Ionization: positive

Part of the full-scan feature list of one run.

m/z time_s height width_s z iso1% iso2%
551.533 903 8.5e1 23 - - -
605.580 903 6.2e1 12 - - -
568.476 903 4.7e1 8 - - -
672.528 903 4.4e1 6 - - -
516.461 903 1.3e2 6 - - -
542.453 903 1.2e2 12 - - -
678.206 903 1.1e2 3 - - -
424.383 903 1.1e2 7 - - -
462.411 903 8.6e1 43 - - -
567.563 903 7.0e1 5 - - -
626.561 903 5.9e1 3 - - -
241.892 903 5.7e1 8 - - -
486.404 903 5.3e1 5 - - -
245.889 903 4.5e1 7 - - -
440.366 904 1.3e2 5 - - -
669.257 904 1.1e2 8 - - -
1240.524 904 1.0e2 8 - - -
582.590 904 1.0e2 11 - - -
545.486 904 8.3e1 13 - - -
671.267 904 7.3e1 8 1 38 -
286.915 904 4.6e1 5 - - -
1243.536 904 1.8e2 7 - - -
653.264 904 1.3e2 8 1 64 49
637.268 904 1.2e2 8 1 45 20
642.560 904 9.6e1 7 - - -
563.535 904 8.8e1 11 - - -
439.400 904 7.1e1 8 - - -
614.505 905 1.6e2 6 - - -
679.195 905 1.1e2 7 - - -
702.538 905 7.3e1 6 - - -
676.662 905 5.8e1 6 - - -
394.351 905 5.4e1 27 - - -
585.496 905 5.2e1 3 - - -
643.254 905 1.5e2 8 1 44 -
540.544 905 1.1e2 4 - - -
596.601 905 1.0e2 6 - - -
619.260 905 8.3e1 8 - - -
335.284 905 7.2e1 11 - - -
636.264 905 6.5e1 6 - - -
681.179 905 4.2e1 4 - - -
